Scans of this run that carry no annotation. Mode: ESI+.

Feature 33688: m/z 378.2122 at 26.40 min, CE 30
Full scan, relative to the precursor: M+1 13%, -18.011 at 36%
strong (>30%): 59.914 128.954 130.141 147.144 234.202

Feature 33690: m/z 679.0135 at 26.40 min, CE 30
strong (>30%): 74.086 75.911 118.886 122.987 167.917 184.073 212.016 241.227 266.967 283.851 314.090 316.919 382.121 399.348 411.829 428.899 450.662 469.264 520.203 537.479 565.981 582.136 586.271 588.011 596.066 622.970 627.928 653.719

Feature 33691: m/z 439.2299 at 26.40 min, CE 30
strong (>30%): 104.993 237.109 267.790 439.229

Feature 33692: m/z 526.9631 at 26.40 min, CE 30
strong (>30%): 104.992 133.086 186.996 280.955
medium (5-30%): 75.934 200.769 327.203 359.862

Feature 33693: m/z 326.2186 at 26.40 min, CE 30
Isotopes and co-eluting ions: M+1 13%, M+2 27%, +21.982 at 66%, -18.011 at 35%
strong (>30%): 88.112 157.097 326.217
medium (5-30%): 86.060 135.989 295.072

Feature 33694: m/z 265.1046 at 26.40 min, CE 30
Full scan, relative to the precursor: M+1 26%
strong (>30%): 52.529 53.199 77.281 87.413 101.697 265.105

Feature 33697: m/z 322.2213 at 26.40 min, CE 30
strong (>30%): 53.504 90.331 144.598 279.411 322.220

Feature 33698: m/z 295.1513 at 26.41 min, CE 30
strong (>30%): 104.958 128.954 295.151

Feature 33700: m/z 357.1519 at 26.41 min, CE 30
strong (>30%): 55.190 59.060 60.101 66.551 73.410 85.068 160.813

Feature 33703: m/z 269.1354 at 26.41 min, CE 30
strong (>30%): 104.992
medium (5-30%): 186.995

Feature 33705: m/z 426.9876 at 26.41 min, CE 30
strong (>30%): 57.952 59.982 88.112 104.993 108.943 234.199 262.982

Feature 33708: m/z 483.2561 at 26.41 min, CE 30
strong (>30%): 64.930 66.470 154.714 175.317 215.079 253.350 390.603

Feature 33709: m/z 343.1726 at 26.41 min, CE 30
strong (>30%): 50.754 88.113 140.394 146.285 169.590 222.768

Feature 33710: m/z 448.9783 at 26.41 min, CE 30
strong (>30%): 59.060 88.112 373.683 390.920
medium (5-30%): 121.036

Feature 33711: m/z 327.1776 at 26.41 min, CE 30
strong (>30%): 59.060 88.112 123.042 137.056

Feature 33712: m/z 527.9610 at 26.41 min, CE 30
strong (>30%): 58.157 74.132 104.992 112.225 159.043

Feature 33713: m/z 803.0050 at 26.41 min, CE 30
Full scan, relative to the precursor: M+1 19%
strong (>30%): 184.074 228.982
medium (5-30%): 171.205 347.766 368.190

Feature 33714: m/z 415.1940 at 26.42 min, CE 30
strong (>30%): 59.060 66.554 119.086 138.804 314.397

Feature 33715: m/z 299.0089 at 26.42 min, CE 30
strong (>30%): 53.987 76.088 155.070 293.067

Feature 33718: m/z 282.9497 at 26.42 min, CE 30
strong (>30%): 104.992
medium (5-30%): 118.972 204.056

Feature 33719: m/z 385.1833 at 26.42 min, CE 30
strong (>30%): 59.061 74.947 109.064 123.042 147.117 188.984 355.170

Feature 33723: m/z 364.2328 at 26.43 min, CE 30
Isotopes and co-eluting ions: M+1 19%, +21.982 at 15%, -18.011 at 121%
strong (>30%): 104.992
medium (5-30%): 59.060 60.081 245.263

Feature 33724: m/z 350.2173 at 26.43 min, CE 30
strong (>30%): 104.992 186.995
medium (5-30%): 82.984 268.998

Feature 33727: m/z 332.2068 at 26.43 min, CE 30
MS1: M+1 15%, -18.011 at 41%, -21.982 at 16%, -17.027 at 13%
strong (>30%): 61.949 61.953 80.049 88.112 128.953 162.897 164.921

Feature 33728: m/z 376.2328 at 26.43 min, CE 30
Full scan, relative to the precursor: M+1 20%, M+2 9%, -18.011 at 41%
strong (>30%): 59.060 88.112 97.065 128.953
medium (5-30%): 152.014

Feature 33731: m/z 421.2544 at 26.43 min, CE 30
strong (>30%): 59.060
medium (5-30%): 141.172 216.992 221.798 375.032 384.388

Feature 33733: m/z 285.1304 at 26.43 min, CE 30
strong (>30%): 120.987 164.921
medium (5-30%): 63.118 77.463 89.278 123.079

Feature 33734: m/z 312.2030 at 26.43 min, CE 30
strong (>30%): 62.982 84.949 109.849 129.904

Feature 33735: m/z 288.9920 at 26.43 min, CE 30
strong (>30%): 64.977 117.142 206.991

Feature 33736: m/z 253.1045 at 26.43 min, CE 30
strong (>30%): 50.374 50.600 55.460 55.680 62.739 71.654 91.194 145.153 253.107

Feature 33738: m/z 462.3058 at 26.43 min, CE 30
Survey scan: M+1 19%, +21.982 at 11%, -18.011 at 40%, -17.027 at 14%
strong (>30%): 59.060 88.112 104.105 379.016

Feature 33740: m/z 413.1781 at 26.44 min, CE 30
strong (>30%): 65.045 81.101 123.042 301.143

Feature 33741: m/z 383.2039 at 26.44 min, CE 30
strong (>30%): 54.670 57.597 86.106 87.172 100.697 186.553

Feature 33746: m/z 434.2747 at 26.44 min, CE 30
strong (>30%): 54.141 74.096 76.339 88.112 104.992 105.252 219.469

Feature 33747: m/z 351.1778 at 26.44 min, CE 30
strong (>30%): 104.992 186.995
medium (5-30%): 188.000 268.997

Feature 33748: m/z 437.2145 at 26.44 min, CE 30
strong (>30%): 78.039 87.626 142.136 149.023

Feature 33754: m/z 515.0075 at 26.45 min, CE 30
strong (>30%): 66.926 89.931 104.992 186.996 268.999 445.716

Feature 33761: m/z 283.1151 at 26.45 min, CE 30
strong (>30%): 104.992 118.971 209.081 283.112

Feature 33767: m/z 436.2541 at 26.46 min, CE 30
strong (>30%): 87.065 149.023 327.919

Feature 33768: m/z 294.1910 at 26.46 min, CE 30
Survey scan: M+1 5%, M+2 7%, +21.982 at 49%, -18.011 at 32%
strong (>30%): 56.968 77.065 112.946 233.743

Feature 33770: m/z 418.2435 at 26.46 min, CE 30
strong (>30%): 66.315 88.112 88.779 102.127 115.347 128.347 152.715 164.922 168.692 178.778 236.452

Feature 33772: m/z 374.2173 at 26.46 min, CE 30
strong (>30%): 59.060 74.097 88.112 90.044 116.120 128.953

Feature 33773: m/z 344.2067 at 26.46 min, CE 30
strong (>30%): 88.112 104.992

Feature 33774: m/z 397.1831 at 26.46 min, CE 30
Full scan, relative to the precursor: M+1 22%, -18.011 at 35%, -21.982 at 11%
strong (>30%): 53.724 83.286 139.230 142.969 265.593

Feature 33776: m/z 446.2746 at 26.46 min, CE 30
strong (>30%): 88.112
medium (5-30%): 294.023 379.173 441.779

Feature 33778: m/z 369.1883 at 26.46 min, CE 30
strong (>30%): 139.869 209.079 290.330 340.028

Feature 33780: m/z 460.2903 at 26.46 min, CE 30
strong (>30%): 59.061 88.112 119.085 323.378
medium (5-30%): 62.979 311.188

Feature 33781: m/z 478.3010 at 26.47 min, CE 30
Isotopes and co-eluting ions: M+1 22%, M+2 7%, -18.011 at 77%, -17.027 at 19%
strong (>30%): 88.112
medium (5-30%): 59.159 75.753 115.075 124.415

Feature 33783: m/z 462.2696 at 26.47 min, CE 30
strong (>30%): 51.917 88.112 102.127 302.069

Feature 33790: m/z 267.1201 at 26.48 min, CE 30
strong (>30%): 60.547 61.417 79.660 114.045 209.080 267.120

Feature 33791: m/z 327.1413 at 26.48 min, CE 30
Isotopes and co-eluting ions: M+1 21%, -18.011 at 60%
strong (>30%): 109.008 164.920 208.053 246.309

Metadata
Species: Caenorhabditis elegans
Mass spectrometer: Thermo Orbitrap ID-X Tribrid
Study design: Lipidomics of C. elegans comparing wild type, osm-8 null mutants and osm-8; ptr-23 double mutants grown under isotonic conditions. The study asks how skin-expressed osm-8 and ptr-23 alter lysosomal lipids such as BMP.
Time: day 1 adult
Genotype: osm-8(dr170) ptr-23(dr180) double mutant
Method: positive mode lipidomics, C18
Material: whole worms (day 1 adults)
Medium: NGM plates with OP50, 51 mM NaCl
Project: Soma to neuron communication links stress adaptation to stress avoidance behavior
